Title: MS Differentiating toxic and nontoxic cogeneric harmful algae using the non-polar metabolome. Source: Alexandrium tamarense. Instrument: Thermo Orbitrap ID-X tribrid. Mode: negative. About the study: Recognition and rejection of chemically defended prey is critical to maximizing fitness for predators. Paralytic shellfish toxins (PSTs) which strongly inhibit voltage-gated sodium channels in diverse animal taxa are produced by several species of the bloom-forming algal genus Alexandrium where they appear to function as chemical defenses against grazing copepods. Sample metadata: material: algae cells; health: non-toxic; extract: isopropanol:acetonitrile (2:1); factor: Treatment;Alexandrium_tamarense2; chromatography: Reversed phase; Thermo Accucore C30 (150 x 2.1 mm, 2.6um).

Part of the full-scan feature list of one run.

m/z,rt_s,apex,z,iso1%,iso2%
713.536,378,2.1e5,1,51,-
824.535,378,1.9e5,-,-,-
827.514,379,4.7e5,1,65,12
173.435,379,2.6e5,-,-,-
1123.466,379,1.7e5,-,-,-
387.026,379,1.6e5,-,-,-
1682.047,379,1.5e5,1,114,86
1075.471,379,1.4e5,-,-,-
977.462,379,6.5e5,1,67,71
1007.485,379,3.0e5,-,-,-
1945.978,379,2.6e5,1,156,-
1071.473,379,1.6e5,1,77,33
1119.490,379,1.5e5,-,-,-
995.576,380,2.0e5,1,64,-
825.531,380,5.7e5,1,55,15
1631.017,381,2.5e5,1,69,50
1480.985,381,2.1e5,1,57,-
509.459,381,1.8e5,-,-,-
1124.469,381,1.7e5,1,34,-
1123.714,381,1.5e5,1,63,-
756.547,382,4.0e5,-,-,-
1630.013,382,1.4e5,-,-,-
1410.069,382,1.4e5,-,-,-
1479.982,382,1.4e5,-,-,-
731.528,382,2.9e5,1,53,-
813.598,383,1.4e5,1,55,-
1281.832,383,9.0e5,1,62,28
818.592,383,6.0e5,1,49,11
1147.746,383,5.8e5,1,73,30
931.500,383,5.3e5,1,63,34
851.641,383,2.0e5,1,60,-
1069.757,383,1.6e5,1,73,-
729.661,384,1.4e5,1,46,-
1079.559,384,1.9e5,1,52,-
1348.765,384,1.5e5,1,67,-
1114.815,385,1.9e5,1,61,-
1108.817,385,1.5e5,1,76,-
1071.715,385,2.7e5,1,75,-
170.833,385,1.7e5,-,-,-
815.626,386,8.4e5,1,62,12
773.630,386,8.1e5,1,49,13
623.573,386,4.9e5,1,50,-
1141.686,386,2.8e5,1,75,26
1254.792,386,2.2e5,1,75,-
1094.801,386,1.8e5,1,70,-
1210.005,387,6.7e5,1,83,33
859.667,387,6.6e5,1,53,19
1025.586,387,6.2e5,1,70,20
722.594,387,5.8e5,1,48,-
725.499,387,4.7e5,1,43,-
719.532,387,4.3e5,1,34,-
1236.004,387,3.6e5,1,68,-
1021.591,387,2.6e5,1,69,-
843.672,387,2.3e5,1,53,-
1209.008,387,2.1e5,-,-,-
565.556,387,1.4e5,-,-,-
999.696,387,1.4e5,1,62,-
1407.879,387,5.4e5,1,97,48
823.646,387,4.0e5,1,61,-
877.684,387,3.1e5,-,-,-
647.634,387,2.0e5,1,62,-
975.681,387,2.0e5,1,44,-
467.448,387,1.9e5,-,-,-
761.703,387,1.9e5,-,-,-
1182.013,387,1.9e5,-,-,-
603.476,387,1.8e5,-,-,-
691.661,387,1.7e5,-,-,-
677.645,387,1.7e5,-,-,-
173.436,387,1.6e5,-,-,-
567.499,387,1.5e5,-,-,-
551.542,387,1.4e5,-,-,-
819.745,387,1.3e5,-,-,-
1236.021,388,3.2e5,1,84,31
1262.020,388,3.0e5,1,97,-
1307.847,388,2.4e5,1,83,-
895.704,388,2.2e5,-,-,-
174.956,388,2.0e5,-,-,-
983.540,388,9.1e5,1,58,-
1455.913,388,4.7e5,1,81,43
1047.715,388,4.5e5,1,65,-
743.677,388,3.0e5,1,61,-
849.662,388,3.0e5,1,52,-
973.666,388,2.8e5,1,62,-
1169.919,388,1.7e5,1,97,-
997.592,388,1.4e5,-,-,-
953.529,388,1.4e5,-,-,-
869.688,389,4.8e5,-,-,-
629.491,389,3.1e5,1,36,25
1208.028,389,2.0e5,1,66,-
751.515,389,3.8e5,1,40,-
755.539,389,3.5e5,1,44,-
1004.506,389,3.0e5,1,30,-
745.599,389,2.5e5,1,69,-
543.504,389,2.0e5,-,-,-
1003.713,389,1.4e5,-,-,-
830.621,389,1.3e5,-,-,-
705.677,390,4.9e5,1,49,-
1234.044,390,4.8e5,1,93,37
1288.036,390,4.4e5,1,60,25
851.677,390,3.1e5,-,-,-
